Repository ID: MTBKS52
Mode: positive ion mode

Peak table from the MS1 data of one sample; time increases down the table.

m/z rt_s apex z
596.612 946 4.9e1 -
644.610 946 3.8e1 -
626.636 946 3.4e1 -
639.663 946 2.5e1 -
229.142 946 2.0e1 -
927.251 946 2.0e1 -
660.638 947 5.0e1 -
548.517 947 5.0e1 -
609.608 947 3.2e1 -
575.529 947 2.7e1 -
441.295 947 2.6e1 -
679.677 947 2.4e1 -
710.652 947 1.8e1 -
486.492 947 1.2e1 -
632.610 947 4.5e1 -
567.563 947 4.3e1 -
186.982 947 3.7e1 -
593.580 947 3.6e1 -
707.679 947 2.2e1 -
471.251 947 1.5e1 -
170.098 947 1.1e1 -
635.628 948 3.2e1 -
583.602 948 2.2e1 -
470.474 948 1.8e1 -
182.190 948 1.7e1 -
527.539 948 1.6e1 -
510.495 948 4.5e1 1
616.571 948 4.3e1 -
534.503 948 4.1e1 -
686.661 948 3.2e1 -
665.675 948 2.8e1 -
600.418 948 2.2e1 -
136.024 948 1.6e1 -
217.106 948 1.1e1 -
141.986 949 4.9e1 -
512.512 949 3.5e1 -
553.550 949 3.5e1 -
521.491 949 2.0e1 -
393.299 949 1.3e1 -
494.809 949 9.1e0 -
650.654 949 5.4e1 -
485.342 949 5.0e1 -
560.517 949 3.5e1 -
645.609 949 2.7e1 -
515.362 949 2.6e1 -
182.967 949 2.5e1 -
547.503 949 2.2e1 -
115.965 949 2.1e1 -
455.286 949 1.7e1 -
158.967 949 1.6e1 -
976.562 949 1.6e1 -
513.533 949 1.5e1 -
504.442 949 1.2e1 -
499.503 949 1.2e1 -
516.440 949 1.1e1 -
660.646 950 4.5e1 -
595.594 950 4.0e1 -
549.520 950 3.0e1 -
397.215 950 2.9e1 -
487.361 950 1.7e1 -
573.520 950 1.6e1 -
648.637 950 5.0e1 -
672.638 950 4.0e1 -
586.529 950 3.7e1 -
706.695 950 2.7e1 -
643.577 950 2.2e1 -
600.548 951 4.0e1 -
529.375 951 3.8e1 -
581.586 951 3.7e1 -
555.569 951 3.3e1 -
602.570 951 5.1e1 -
526.526 951 5.0e1 -
522.505 951 4.2e1 -
651.653 951 3.3e1 -
628.576 951 3.1e1 -
603.556 951 3.0e1 -
546.509 951 2.3e1 -
245.883 951 1.8e1 -
732.734 951 1.5e1 -
157.084 951 1.3e1 -
465.416 951 1.0e1 -
540.549 952 5.8e1 -
616.590 952 4.1e1 -
664.665 952 3.9e1 -
508.486 952 3.4e1 -
539.529 952 2.8e1 -
569.587 952 2.6e1 -
165.992 952 2.0e1 -
215.127 952 1.9e1 -
625.637 952 2.9e1 -
427.303 952 2.3e1 -
728.704 952 2.0e1 -
626.544 952 1.9e1 -
229.150 952 1.5e1 -
186.147 952 1.4e1 -
524.509 953 4.5e1 -
609.610 953 3.5e1 -
496.484 953 3.2e1 -
498.497 953 3.1e1 -
661.654 953 2.9e1 -
700.653 953 2.7e1 -
603.573 953 2.6e1 -
484.484 953 2.4e1 -
556.581 953 2.3e1 -
138.988 953 1.3e1 -
574.528 953 4.0e1 -
140.994 953 3.9e1 -
544.488 953 1.9e1 -
680.723 953 1.5e1 -
928.260 953 1.4e1 -
758.577 953 1.2e1 -
355.278 953 1.1e1 -
624.631 954 4.8e1 -
605.583 954 3.8e1 -
656.608 954 3.1e1 -
542.563 954 2.8e1 -
704.700 954 2.8e1 -
506.467 954 2.6e1 -
675.636 954 2.3e1 -
718.714 954 2.0e1 -
525.529 954 2.0e1 -
182.187 954 1.4e1 -
136.020 954 1.4e1 -
646.627 954 5.5e1 -
676.660 954 4.4e1 -
591.548 954 4.1e1 -
537.515 954 3.1e1 -
704.709 954 3.0e1 -
649.652 954 2.4e1 -
716.682 954 2.3e1 -
597.619 954 2.2e1 -
615.555 954 2.2e1 -
171.149 954 1.3e1 -
562.535 955 5.2e1 -
565.551 955 4.1e1 -
595.600 955 3.8e1 -
520.477 955 3.0e1 -
684.632 955 3.0e1 -
587.523 955 2.4e1 -
528.549 955 2.3e1 -
652.673 955 4.7e1 -
577.554 955 3.6e1 -
700.671 955 3.1e1 -
494.455 955 3.0e1 -
661.634 955 2.7e1 -
514.534 955 2.4e1 -
714.689 955 2.3e1 -
696.632 955 2.0e1 -
710.676 955 2.0e1 -
737.483 955 2.0e1 -
726.687 955 1.7e1 -
616.576 956 5.1e1 -
672.649 956 3.9e1 -
642.587 956 3.7e1 -
605.574 956 3.6e1 -
226.953 956 2.5e1 -
301.146 956 1.7e1 -
519.465 956 1.6e1 -
385.227 956 1.2e1 -
162.909 956 1.0e1 -
932.623 956 4.3e1 -
637.643 956 3.5e1 -
507.265 956 3.1e1 -
631.599 956 3.0e1 -
535.495 956 2.5e1 -
541.551 956 2.2e1 -
629.575 956 2.2e1 -
507.478 956 1.6e1 -
601.435 956 1.4e1 -
420.368 956 1.1e1 -
140.961 956 1.1e1 -
140.997 957 4.4e1 -
660.632 957 3.9e1 -
686.652 957 3.6e1 -
692.696 957 3.5e1 -
675.658 957 2.8e1 -
625.648 957 2.7e1 -
471.331 957 2.5e1 -
556.571 957 2.3e1 -
158.969 957 2.1e1 -
911.530 957 2.0e1 -
545.483 957 1.8e1 -
939.607 958 4.6e1 -
630.597 958 4.3e1 -
932.636 958 4.1e1 -
544.475 958 1.8e1 -
597.508 958 1.2e1 -
619.597 958 4.2e1 -
704.689 958 3.1e1 -
611.633 958 3.1e1 -
657.600 958 2.8e1 -
338.340 958 2.6e1 -
484.490 958 2.5e1 -
453.783 958 1.3e1 -
486.332 958 1.3e1 -
497.486 958 1.3e1 -
538.531 959 5.8e1 1
602.571 959 5.2e1 -
442.319 959 2.5e1 -
1005.564 959 2.4e1 -
